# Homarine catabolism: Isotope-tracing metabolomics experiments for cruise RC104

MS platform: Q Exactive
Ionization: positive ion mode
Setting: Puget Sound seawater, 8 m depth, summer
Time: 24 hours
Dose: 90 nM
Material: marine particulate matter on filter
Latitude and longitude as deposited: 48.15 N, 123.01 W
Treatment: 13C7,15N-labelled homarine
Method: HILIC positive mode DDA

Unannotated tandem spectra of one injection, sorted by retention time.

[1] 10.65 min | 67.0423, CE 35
51.8079 : 812 | 51.9845 : 1000 | 57.1754 : 858 | 64.2917 : 913

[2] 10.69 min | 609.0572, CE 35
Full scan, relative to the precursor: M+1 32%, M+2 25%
67.0190 : 117 | 71.0379 : 223 | 73.0348 : 95 | 88.0642 : 428 | 90.0613 : 303 | 177.0436 : 430 | 179.0405 : 1000 | 181.0379 : 402 | 187.8534 : 92 | 209.2662 : 88 | 226.8387 : 155 | 283.0501 : 131 | 285.0473 : 353 | 287.0443 : 536 | 289.0419 : 306 | 338.0498 : 175 | 340.0472 : 681 | 342.0450 : 631 | 344.0408 : 135 | 496.3897 : 115 | 577.5868 : 113

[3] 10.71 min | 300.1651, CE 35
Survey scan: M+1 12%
60.9905 : 228 | 63.0022 : 211 | 66.9983 : 225 | 91.9300 : 254 | 248.8835 : 270 | 257.7157 : 240 | 267.2063 : 237 | 271.8189 : 254 | 300.1656 : 1000

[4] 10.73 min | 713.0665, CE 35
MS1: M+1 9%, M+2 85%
60.0641 : 27 | 70.0286 : 27 | 71.0378 : 169 | 73.0349 : 56 | 85.0198 : 26 | 86.9992 : 29 | 88.0642 : 531 | 90.0612 : 142 | 92.9472 : 25 | 105.0908 : 36 | 162.8659 : 37 | 177.0435 : 813 | 179.0405 : 1000 | 181.0377 : 201 | 194.0701 : 45 | 226.8392 : 36 | 230.0469 : 49 | 231.9811 : 31 | 232.0441 : 96 | 271.7745 : 30 | 283.0499 : 369 | 285.0470 : 863 | 287.0439 : 548 | 321.7728 : 30 | 336.0535 : 262 | 338.0500 : 826 | 339.0486 : 41 | 340.0473 : 724 | 342.0431 : 132 | 387.3991 : 28 | 391.0522 : 133 | 393.0504 : 71 | 446.0547 : 62 | 448.8607 : 34

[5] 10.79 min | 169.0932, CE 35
75.0763 : 36 | 89.0425 : 32 | 104.0743 : 1000 | 122.0847 : 667 | 124.0066 : 71 | 136.0509 : 23 | 151.0828 : 384 | 169.0934 : 437

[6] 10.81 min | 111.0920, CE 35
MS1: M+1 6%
70.0659 : 160 | 111.0921 : 1000

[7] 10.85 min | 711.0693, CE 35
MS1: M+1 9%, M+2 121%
53.9671 : 18 | 61.9640 : 21 | 66.9277 : 18 | 71.0378 : 203 | 73.0348 : 26 | 88.0642 : 389 | 90.0612 : 83 | 105.0906 : 46 | 175.8336 : 19 | 177.0436 : 1000 | 179.0407 : 647 | 181.0376 : 76 | 181.9948 : 19 | 208.0977 : 19 | 230.0470 : 55 | 232.0441 : 53 | 283.0498 : 542 | 285.0470 : 729 | 287.0442 : 188 | 336.0533 : 426 | 337.0516 : 31 | 338.0503 : 825 | 340.0473 : 271 | 389.0578 : 25 | 391.0533 : 74 | 393.0506 : 37 | 442.0595 : 22 | 446.0537 : 31 | 491.4409 : 19 | 520.3607 : 21 | 560.5153 : 23 | 613.0930 : 20 | 619.7059 : 23 | 663.5504 : 21 | 682.9450 : 21

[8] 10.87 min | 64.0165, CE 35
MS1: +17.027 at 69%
55.1283 : 857 | 64.0189 : 1000

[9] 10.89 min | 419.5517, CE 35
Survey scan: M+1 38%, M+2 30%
67.0181 : 742 | 72.9304 : 793 | 90.9896 : 743 | 204.1965 : 773 | 291.7422 : 739 | 319.7544 : 792 | 328.8105 : 849 | 330.7596 : 666 | 341.4114 : 748 | 363.1706 : 1000 | 393.3871 : 715

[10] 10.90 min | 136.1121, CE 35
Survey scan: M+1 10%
121.0890 : 19 | 136.1122 : 1000

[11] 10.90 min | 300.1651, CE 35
87.9276 : 552 | 105.0172 : 542 | 169.1995 : 556 | 191.2395 : 537 | 220.8429 : 1000 | 286.8069 : 590

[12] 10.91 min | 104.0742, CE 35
56.0130 : 11 | 57.0342 : 28 | 58.0659 : 57 | 60.0816 : 51 | 73.0476 : 10 | 73.0606 : 29 | 75.0763 : 342 | 86.0607 : 104 | 104.0743 : 1000

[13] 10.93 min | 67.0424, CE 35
51.4901 : 792 | 52.6453 : 904 | 53.0910 : 740 | 64.2975 : 898 | 67.0423 : 1000

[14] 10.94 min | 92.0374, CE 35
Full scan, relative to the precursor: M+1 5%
50.9672 : 77 | 52.0190 : 1000 | 52.0613 : 65 | 55.8904 : 67 | 65.0267 : 163 | 86.8820 : 65 | 92.0375 : 89

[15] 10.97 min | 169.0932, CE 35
75.0763 : 31 | 89.0424 : 38 | 104.0743 : 1000 | 122.0847 : 635 | 124.0065 : 57 | 136.0509 : 16 | 151.0827 : 393 | 169.0933 : 432

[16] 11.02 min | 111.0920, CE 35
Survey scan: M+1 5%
70.0659 : 148 | 111.0921 : 1000

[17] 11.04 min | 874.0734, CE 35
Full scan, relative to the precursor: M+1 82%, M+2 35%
71.0378 : 198 | 131.0167 : 198 | 177.0436 : 662 | 179.0405 : 815 | 181.0377 : 199 | 217.0954 : 290 | 217.1080 : 903 | 278.7120 : 187 | 283.0496 : 301 | 285.0468 : 832 | 287.0439 : 433 | 311.1488 : 203 | 336.0532 : 343 | 338.0497 : 1000 | 340.0473 : 759 | 342.0429 : 280 | 349.7737 : 184 | 380.0170 : 240 | 389.0559 : 199 | 391.0517 : 218 | 392.0535 : 221 | 393.0508 : 342 | 402.2687 : 197 | 426.8729 : 180 | 446.0539 : 414 | 542.4853 : 195 | 552.0625 : 265 | 567.6855 : 189 | 692.0219 : 191 | 716.8766 : 210

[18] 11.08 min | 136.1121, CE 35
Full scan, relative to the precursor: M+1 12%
121.0890 : 18 | 136.1122 : 1000

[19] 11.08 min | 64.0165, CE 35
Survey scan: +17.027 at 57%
52.0284 : 686 | 52.0998 : 710 | 52.6128 : 722 | 64.0189 : 1000

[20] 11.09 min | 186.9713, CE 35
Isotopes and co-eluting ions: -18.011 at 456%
56.9325 : 265 | 74.9316 : 321 | 76.1022 : 253 | 84.0450 : 1000 | 88.0222 : 837 | 104.9082 : 344 | 105.9794 : 284 | 114.8549 : 276 | 118.9650 : 259 | 125.1091 : 280 | 141.1025 : 496 | 170.1176 : 507 | 179.1542 : 297

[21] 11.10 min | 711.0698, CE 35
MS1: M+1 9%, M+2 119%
55.9998 : 22 | 63.0638 : 20 | 71.0378 : 174 | 73.0348 : 31 | 73.1069 : 25 | 88.0642 : 457 | 90.0612 : 90 | 105.0905 : 36 | 124.0405 : 37 | 169.9807 : 24 | 177.0436 : 1000 | 179.0406 : 643 | 181.0379 : 71 | 220.0983 : 89 | 230.0463 : 53 | 232.0434 : 35 | 232.7649 : 23 | 266.8846 : 23 | 269.0666 : 24 | 271.9393 : 27 | 283.0498 : 590 | 285.0468 : 735 | 287.0438 : 157 | 330.0229 : 31 | 336.0532 : 406 | 338.0501 : 888 | 340.0473 : 261 | 360.9998 : 24 | 374.4307 : 26 | 379.8083 : 29 | 391.0543 : 35 | 393.0489 : 34 | 404.6827 : 23 | 537.0302 : 26

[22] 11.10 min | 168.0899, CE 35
74.0729 : 23 | 74.0793 : 24 | 75.0762 : 13 | 88.0390 : 21 | 89.0424 : 44 | 95.0608 : 13 | 103.0709 : 1000 | 103.0771 : 724 | 104.0742 : 204 | 121.0814 : 624 | 121.0876 : 460 | 122.0846 : 133 | 135.0475 : 24 | 136.0509 : 24 | 145.0279 : 16 | 150.0795 : 436 | 150.0859 : 272 | 153.1387 : 10 | 168.0899 : 462

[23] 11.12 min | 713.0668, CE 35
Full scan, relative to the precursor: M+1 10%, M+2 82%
71.0378 : 200 | 73.0349 : 59 | 80.1051 : 31 | 88.0642 : 436 | 90.0612 : 142 | 105.0907 : 34 | 116.9940 : 26 | 126.0378 : 26 | 157.1262 : 26 | 177.0436 : 896 | 179.0406 : 1000 | 181.0376 : 259 | 218.7626 : 132 | 230.0472 : 39 | 232.0440 : 66 | 234.0407 : 36 | 235.9405 : 31 | 257.7957 : 26 | 283.0498 : 310 | 285.0470 : 922 | 287.0438 : 545 | 287.1232 : 26 | 289.0409 : 55 | 301.9753 : 34 | 336.0532 : 204 | 338.0503 : 937 | 340.0473 : 725 | 342.0455 : 143 | 358.1287 : 27 | 391.0540 : 70 | 393.0504 : 50 | 446.0546 : 37 | 480.5781 : 30 | 499.2047 : 28 | 622.7204 : 30 | 689.7868 : 26

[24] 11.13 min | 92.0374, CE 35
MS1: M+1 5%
52.0190 : 1000 | 58.9468 : 83 | 65.0266 : 251 | 80.0549 : 82 | 92.0375 : 160

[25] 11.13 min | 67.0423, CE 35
55.1078 : 809 | 59.5272 : 843 | 62.0506 : 802 | 64.3143 : 843 | 64.6993 : 1000

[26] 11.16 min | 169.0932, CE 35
74.9315 : 11 | 75.0763 : 29 | 89.0424 : 33 | 104.0742 : 1000 | 105.9961 : 13 | 122.0846 : 666 | 124.0065 : 127 | 125.1075 : 11 | 136.0506 : 20 | 151.0827 : 406 | 169.0932 : 456

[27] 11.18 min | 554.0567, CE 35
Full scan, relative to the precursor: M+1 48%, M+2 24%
112.8753 : 724 | 130.1574 : 615 | 177.0431 : 757 | 179.0412 : 1000 | 219.2310 : 702 | 225.9386 : 591 | 226.8692 : 730 | 244.8502 : 738 | 264.8338 : 805 | 275.8159 : 607 | 298.2672 : 674 | 305.0807 : 631 | 311.2845 : 596 | 357.1694 : 687

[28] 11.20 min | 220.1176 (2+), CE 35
51.1020 : 20 | 58.0659 : 24 | 58.8832 : 18 | 60.0815 : 23 | 63.9484 : 15 | 78.1791 : 16 | 88.0017 : 20 | 91.1704 : 17 | 93.2375 : 15 | 94.7964 : 15 | 100.1126 : 32 | 100.8684 : 20 | 103.2508 : 19 | 104.1074 : 58 | 115.8836 : 16 | 130.8309 : 17 | 131.5449 : 20 | 132.1020 : 37 | 144.1017 : 21 | 161.0558 : 20 | 161.0962 : 804 | 164.1072 : 37 | 203.1068 : 79 | 220.1180 : 1000 | 238.9250 : 17 | 280.9474 : 17 | 355.5876 : 18 | 358.4360 : 24 | 363.8926 : 19

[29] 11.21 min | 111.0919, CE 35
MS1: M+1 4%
70.0659 : 158 | 111.0920 : 1000

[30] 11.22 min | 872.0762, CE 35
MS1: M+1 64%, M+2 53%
61.9597 : 598 | 72.8874 : 711 | 104.1077 : 1000 | 177.0435 : 929 | 263.2318 : 562 | 279.1118 : 681 | 338.0880 : 608 | 377.7920 : 580 | 379.8031 : 672 | 466.4588 : 639 | 637.9773 : 642 | 642.7699 : 635 | 664.1554 : 664 | 686.2504 : 653
